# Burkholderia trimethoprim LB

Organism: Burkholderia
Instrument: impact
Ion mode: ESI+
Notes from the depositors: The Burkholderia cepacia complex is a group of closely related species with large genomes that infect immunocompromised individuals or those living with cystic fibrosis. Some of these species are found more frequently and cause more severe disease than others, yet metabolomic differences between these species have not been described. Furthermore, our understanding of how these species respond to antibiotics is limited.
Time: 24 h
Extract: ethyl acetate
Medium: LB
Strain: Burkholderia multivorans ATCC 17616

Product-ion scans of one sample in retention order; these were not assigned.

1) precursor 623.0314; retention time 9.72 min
mz,intensity
331.955,181
393.970,338
413.977,211
415.974,214
455.987,257
475.993,365
477.988,469
540.005,854
558.016,313
623.030,999

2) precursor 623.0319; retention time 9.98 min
mz,intensity
289.944,222
331.954,246
393.971,433
413.976,248
455.988,304
475.992,272
477.990,357
540.007,839
558.018,243
623.032,999

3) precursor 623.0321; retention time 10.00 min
mz,intensity
331.954,316
351.961,258
393.971,558
413.977,360
415.974,318
455.989,381
475.994,497
477.989,461
540.007,935
558.015,407
623.031,999

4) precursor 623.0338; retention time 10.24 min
mz,intensity
274.933,156
289.943,180
291.938,162
331.952,289
351.959,226
393.972,398
413.976,295
415.971,196
455.988,320
475.993,327
477.990,486
540.007,899
558.015,296
623.031,999

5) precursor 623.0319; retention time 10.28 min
mz,intensity
269.938,153
331.954,255
351.963,199
393.971,399
413.979,225
415.973,182
455.988,328
475.993,297
477.988,425
540.008,716
558.019,227
623.031,999

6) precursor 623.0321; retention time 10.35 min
mz,intensity
331.955,288
351.961,259
393.971,436
415.973,218
455.990,227
475.993,323
477.991,416
540.006,742
558.016,234
623.032,999

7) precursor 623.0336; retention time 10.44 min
mz,intensity
289.944,187
331.954,219
393.971,426
413.977,210
455.987,289
475.995,320
477.990,430
540.007,770
558.016,297
623.030,999

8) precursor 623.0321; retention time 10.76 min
mz,intensity
289.944,187
331.954,196
351.960,159
393.970,367
413.978,181
455.990,207
475.994,240
477.990,347
540.007,666
558.016,258
623.031,999

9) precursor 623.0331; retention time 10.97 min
mz,intensity
125.991,148
331.953,218
393.969,306
413.976,222
415.973,192
455.983,225
475.993,180
477.988,432
540.007,675
558.016,201
623.031,999

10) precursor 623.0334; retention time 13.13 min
mz,intensity
125.991,175
289.945,227
351.959,252
393.971,460
413.980,305
455.986,212
475.993,326
477.991,445
540.006,780
558.017,331
623.031,999

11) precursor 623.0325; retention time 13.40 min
mz,intensity
125.992,213
331.954,308
393.970,451
413.978,289
455.989,388
475.995,440
477.989,448
540.007,857
558.017,335
623.033,999

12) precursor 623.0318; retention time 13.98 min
mz,intensity
125.991,180
289.943,188
331.953,313
393.971,352
475.991,394
477.989,527
540.007,808
558.018,279
623.030,999

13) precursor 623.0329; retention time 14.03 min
mz,intensity
289.944,260
331.954,375
393.970,615
415.972,246
475.998,368
477.991,579
540.007,958
558.017,445
623.032,999

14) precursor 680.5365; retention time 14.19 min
mz,intensity
231.143,77
350.258,321
350.760,147
351.262,38
353.266,999
354.270,128
515.395,236
515.897,131
516.399,56

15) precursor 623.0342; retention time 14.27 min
mz,intensity
331.954,304
393.972,421
413.976,298
475.996,288
477.989,506
540.007,909
558.017,246
623.031,999

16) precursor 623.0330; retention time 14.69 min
mz,intensity
331.953,275
393.970,335
413.977,227
475.994,368
477.992,444
540.007,880
558.015,356
623.031,999

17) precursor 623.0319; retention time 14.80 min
mz,intensity
331.952,198
393.971,383
413.976,210
455.988,247
475.993,271
477.990,330
540.006,703
558.016,182
623.033,999

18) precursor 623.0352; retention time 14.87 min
mz,intensity
331.954,251
351.959,192
393.972,357
413.979,217
455.989,204
475.993,251
477.990,338
540.006,784
558.019,240
623.032,999

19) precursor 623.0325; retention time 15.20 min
mz,intensity
331.954,253
393.970,519
413.978,261
415.971,284
455.987,336
475.994,424
477.990,497
540.007,921
558.015,331
623.031,999

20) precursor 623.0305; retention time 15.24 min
mz,intensity
331.956,372
393.971,430
413.977,271
455.988,287
475.996,315
477.990,415
540.006,850
558.019,313
623.031,999

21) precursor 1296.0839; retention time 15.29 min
mz,intensity
637.306,198
638.310,89
659.287,999
659.788,29
660.292,371
661.293,70
974.957,77
975.457,86
975.958,51
976.464,22
977.435,236
977.936,224
978.438,140
978.939,50
1292.570,35
1293.085,90
1293.600,158
1294.106,100
1296.085,394

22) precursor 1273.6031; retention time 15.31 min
mz,intensity
581.242,139
582.247,41
637.305,999
638.308,335
639.311,62
1273.601,478

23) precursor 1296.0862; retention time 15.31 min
mz,intensity
637.305,174
638.308,74
639.313,25
659.287,999
659.788,27
660.291,341
661.292,64
974.955,57
975.457,82
975.959,47
976.459,21
977.434,191
977.937,234
978.440,115
978.942,42
1292.577,32
1293.088,95
1293.598,136
1294.100,97
1296.086,358

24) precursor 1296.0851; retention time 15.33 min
mz,intensity
637.305,164
638.310,63
659.287,999
659.788,37
660.291,351
661.294,63
974.957,44
975.458,54
975.958,35
977.434,172
977.935,204
978.436,122
978.941,44
1293.093,57
1293.598,85
1294.100,63
1296.083,343

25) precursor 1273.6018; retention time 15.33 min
mz,intensity
581.242,148
582.245,37
637.305,999
638.309,331
639.312,59
1273.602,539

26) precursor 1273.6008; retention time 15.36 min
mz,intensity
581.243,141
582.247,37
637.305,999
638.308,303
639.312,60
1273.600,618

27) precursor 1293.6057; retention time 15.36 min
mz,intensity
637.306,286
638.309,104
639.311,24
654.332,37
659.287,999
659.789,34
660.291,303
661.293,42
974.955,66
975.455,64
975.958,38
977.433,220
977.936,207
978.436,103
978.936,27
1290.627,22
1291.626,23
1293.601,123

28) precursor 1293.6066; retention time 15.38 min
mz,intensity
637.305,247
638.309,93
654.331,30
659.286,999
659.788,30
660.290,276
661.295,45
974.953,49
975.458,56
975.961,32
977.433,200
977.935,208
978.438,87
978.938,30
1293.603,97

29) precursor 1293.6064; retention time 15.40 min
mz,intensity
637.304,224
638.307,79
654.331,33
659.286,999
659.787,34
660.289,304
661.294,40
974.955,53
975.456,52
975.960,37
977.432,250
977.935,215
978.435,115
978.936,29
1290.625,26
1291.627,22
1293.599,100

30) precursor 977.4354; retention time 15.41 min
mz,intensity
581.243,25
637.304,183
638.309,67
654.328,63
659.286,999
660.289,341
661.291,72
974.952,84
975.455,103
977.433,773

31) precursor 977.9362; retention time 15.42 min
mz,intensity
581.243,31
637.305,191
638.307,73
654.331,60
659.286,999
660.289,301
661.293,73
974.954,72
975.455,93
975.955,62
977.936,824

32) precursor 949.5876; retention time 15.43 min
mz,intensity
295.109,24
761.429,27
949.585,999

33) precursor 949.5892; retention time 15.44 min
mz,intensity
239.046,26
295.108,23
637.307,31
761.433,34
949.589,999

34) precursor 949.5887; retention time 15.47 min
mz,intensity
239.048,21
295.109,27
637.308,23
761.430,24
949.587,999

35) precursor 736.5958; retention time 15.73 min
mz,intensity
245.158,30
378.289,209
378.792,102
379.293,29
381.298,999
382.302,168
557.442,144
557.943,111
558.445,39

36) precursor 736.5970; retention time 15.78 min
mz,intensity
245.159,29
378.290,233
378.791,104
379.293,26
381.298,999
382.301,168
557.442,131
557.943,92
558.444,32

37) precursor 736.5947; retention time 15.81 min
mz,intensity
245.158,21
378.289,179
378.791,88
379.291,21
381.298,999
382.301,159
557.442,104
557.944,85
558.446,35

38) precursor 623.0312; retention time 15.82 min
mz,intensity
289.943,256
331.954,276
351.963,219
393.972,463
413.978,257
415.972,243
455.988,227
475.995,264
477.989,449
540.007,782
558.015,310
623.033,999

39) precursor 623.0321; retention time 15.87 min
mz,intensity
289.942,224
331.956,252
393.971,424
413.977,305
455.986,304
475.992,294
477.992,446
540.006,843
558.018,277
623.031,999

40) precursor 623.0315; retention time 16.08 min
mz,intensity
121.014,295
331.954,259
393.970,304
413.975,286
415.972,298
455.988,377
475.995,284
477.991,408
540.007,820
558.017,368
623.031,999

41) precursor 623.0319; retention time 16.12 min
mz,intensity
351.958,205
393.970,351
413.977,209
415.971,257
455.987,236
475.992,241
477.989,323
540.005,789
623.030,999

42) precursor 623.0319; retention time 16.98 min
mz,intensity
331.952,209
393.970,401
413.980,314
455.987,281
475.994,334
477.989,408
540.009,758
558.017,270
623.031,999

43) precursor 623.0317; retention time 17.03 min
mz,intensity
121.013,220
290.929,175
331.954,168
393.972,349
413.976,268
415.972,258
455.990,285
475.997,307
477.991,361
540.005,751
558.017,224
623.030,999

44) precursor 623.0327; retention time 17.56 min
mz,intensity
269.938,129
287.948,88
289.943,176
290.928,114
291.939,109
311.948,99
331.954,288
351.960,210
353.956,101
373.964,105
393.971,503
395.967,96
413.978,319
415.973,290
455.988,368
457.984,107
475.994,455
477.990,584
540.008,999
541.011,106
558.018,346
623.034,297

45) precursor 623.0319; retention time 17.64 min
mz,intensity
331.954,287
393.972,399
455.988,313
475.996,360
540.007,772
623.033,999

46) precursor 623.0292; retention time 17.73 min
mz,intensity
223.051,260
393.972,425
413.978,294
477.991,415
540.006,710
558.018,317
623.031,999

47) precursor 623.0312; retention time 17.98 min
mz,intensity
331.954,228
393.972,291
475.995,403
477.990,330
540.008,714
558.017,305
623.032,999

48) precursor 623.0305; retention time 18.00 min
mz,intensity
477.988,385
540.007,778
623.032,999

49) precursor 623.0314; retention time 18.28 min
mz,intensity
393.970,430
475.994,358
477.990,496
540.007,822
623.032,999

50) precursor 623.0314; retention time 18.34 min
mz,intensity
477.990,409
540.009,799
558.014,374
623.032,999

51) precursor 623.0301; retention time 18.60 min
mz,intensity
393.970,343
477.989,474
540.008,999
623.030,995

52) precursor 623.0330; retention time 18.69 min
mz,intensity
331.954,261
393.972,445
477.990,472
540.006,780
623.030,999

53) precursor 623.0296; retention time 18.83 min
mz,intensity
393.972,349
455.989,284
477.985,349
540.006,873
623.032,999

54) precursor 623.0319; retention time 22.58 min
mz,intensity
269.938,126
289.944,155
331.954,248
351.961,225
353.956,146
393.971,437
413.979,277
415.972,189
455.987,303
475.993,363
477.990,454
540.006,817
558.016,273
623.032,999

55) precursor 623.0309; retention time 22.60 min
mz,intensity
269.937,168
289.943,221
331.955,273
351.959,234
373.962,172
393.971,522
413.977,260
415.975,231
455.984,284
475.995,324
477.991,469
540.007,912
558.018,299
623.031,999

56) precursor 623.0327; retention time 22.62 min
mz,intensity
125.991,110
269.938,125
289.943,112
331.953,272
351.960,192
393.970,359
395.965,127
413.977,191
415.971,216
455.989,273
475.994,288
477.991,404
540.005,745
558.016,269
623.030,999

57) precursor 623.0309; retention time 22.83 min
mz,intensity
289.943,184
290.928,138
331.954,251
351.961,208
393.969,448
413.978,271
415.973,218
455.990,318
475.995,382
477.988,407
540.005,884
558.018,290
623.031,999

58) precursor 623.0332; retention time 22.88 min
mz,intensity
331.953,172
351.960,121
393.971,322
413.977,208
415.973,139
455.986,247
475.994,240
477.990,370
540.006,774
558.017,229
623.031,999

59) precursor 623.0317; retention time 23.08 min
mz,intensity
125.991,139
289.946,165
331.954,244
351.960,189
393.972,411
413.976,281
415.974,173
455.989,297
475.992,346
477.988,342
540.007,792
558.016,192
623.030,999

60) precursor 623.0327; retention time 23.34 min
mz,intensity
289.943,211
291.939,122
331.954,256
351.960,184
393.973,362
413.977,225
415.972,174
455.989,351
475.993,301
477.988,461
540.005,826
558.017,262
623.031,999

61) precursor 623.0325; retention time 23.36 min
mz,intensity
269.937,148
289.943,157
290.927,116
291.939,143
331.954,265
351.961,184
393.972,369
413.978,257
415.973,225
455.987,288
475.995,329
477.991,391
540.006,851
558.016,267
623.031,999

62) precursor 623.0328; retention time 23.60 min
mz,intensity
289.943,313
331.954,363
393.969,354
413.977,339
455.989,355
475.995,451
477.990,495
540.006,936
558.015,327
623.033,999

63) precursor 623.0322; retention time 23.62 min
mz,intensity
331.954,243
393.973,372
413.978,230
455.987,235
475.993,292
477.990,347
540.007,698
558.017,215
623.032,999
